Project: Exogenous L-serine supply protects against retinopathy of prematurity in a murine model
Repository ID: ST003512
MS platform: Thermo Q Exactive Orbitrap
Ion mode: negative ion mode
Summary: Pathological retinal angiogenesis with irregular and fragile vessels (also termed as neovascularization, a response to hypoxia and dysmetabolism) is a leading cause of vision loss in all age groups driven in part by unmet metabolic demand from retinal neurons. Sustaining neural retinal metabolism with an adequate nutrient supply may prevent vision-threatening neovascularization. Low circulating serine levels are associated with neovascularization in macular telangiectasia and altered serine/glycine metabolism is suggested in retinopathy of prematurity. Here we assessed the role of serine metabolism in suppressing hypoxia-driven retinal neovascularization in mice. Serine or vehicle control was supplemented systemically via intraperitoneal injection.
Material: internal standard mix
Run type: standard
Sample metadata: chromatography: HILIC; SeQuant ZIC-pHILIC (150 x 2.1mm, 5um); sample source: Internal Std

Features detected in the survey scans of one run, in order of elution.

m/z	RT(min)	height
88.0392	0.10	2.7e5
121.0281	0.10	1.4e5
146.0233	0.13	1.0e6
80.9639	0.13	5.5e5
96.0078	0.13	3.1e5
94.9957	0.13	4.4e4
93.0333	0.15	5.3e5
219.1742	0.15	7.5e4
172.9566	0.17	9.5e5
154.9460	0.17	4.6e5
95.9789	0.17	1.4e5
196.9930	0.17	1.3e5
232.9235	0.17	1.2e5
96.9762	0.17	1.1e5
91.0208	0.17	9.2e4
173.9561	0.17	8.8e4
194.9385	0.17	8.3e4
174.9534	0.17	4.8e4
310.9011	0.17	4.7e4
311.1678	0.20	1.0e6
325.1833	0.20	9.5e5
339.1989	0.20	6.7e5
297.1520	0.20	3.9e5
116.9272	0.20	1.3e5
281.2477	0.20	1.2e5
292.8905	0.20	5.8e4
94.9625	0.20	4.8e4
194.9045	0.25	9.0e4
126.9691	0.25	7.5e4
82.0286	0.34	3.2e5
123.0186	0.34	4.3e4
147.0297	0.41	5.1e4
149.9931	0.43	2.5e5
107.0548	0.47	4.4e4
124.0503	0.52	2.2e5
191.0925	0.52	1.0e5
121.0394	0.54	1.9e5
160.0614	0.54	1.0e5
147.0298	0.54	7.8e4
134.0584	0.54	5.6e4
106.0590	0.60	1.4e5
107.0429	0.69	7.4e5
106.0199	0.69	1.9e5
156.0553	0.69	9.7e4
147.0550	0.71	4.4e4
242.1036	0.71	4.3e4
326.1867	0.78	1.8e5
137.0455	0.78	7.1e4
298.1553	0.78	6.1e4
67.0289	0.78	5.5e4
82.0286	0.80	2.1e5
340.2023	0.80	1.7e5
243.0989	0.80	7.7e4
166.9823	0.80	6.2e4
189.0880	0.80	5.2e4
485.1329	0.80	4.3e4
199.0724	0.82	6.7e4
107.0549	0.82	6.1e4
106.0596	0.91	1.7e5
107.0153	0.93	5.1e4
69.0082	0.95	6.7e4
252.0993	1.00	6.4e4
106.0590	1.02	1.4e5
237.0883	1.02	6.9e4
68.0129	1.04	2.4e5
106.0198	1.04	1.7e5
107.0147	1.04	5.7e4
104.0242	1.04	5.4e4
138.0295	1.06	4.6e4
109.0393	1.11	1.8e6
136.0503	1.11	5.7e5
122.0346	1.11	5.2e5
110.0346	1.11	5.0e5
95.0239	1.11	2.7e5
149.0455	1.11	2.1e5
107.0239	1.11	2.1e5
106.0596	1.11	2.0e5
190.0721	1.11	1.9e5
96.0555	1.11	1.7e5
97.0395	1.11	1.1e5
135.0662	1.11	9.3e4
164.0815	1.11	8.3e4
164.0451	1.11	7.4e4
179.0561	1.11	6.6e4
140.0452	1.11	6.2e4
108.0320	1.11	6.0e4
191.0561	1.11	5.4e4
139.0499	1.11	5.0e4
218.1035	1.11	4.8e4
164.0645	1.11	4.8e4
123.0662	1.11	4.3e4
82.0286	1.13	2.3e5
106.0203	1.13	1.6e5
93.0082	1.13	9.2e4
133.0587	1.13	7.7e4
107.0152	1.13	6.4e4
193.0718	1.13	5.4e4
164.0563	1.13	4.5e4
89.0133	1.19	1.5e5
181.0506	1.19	4.6e4
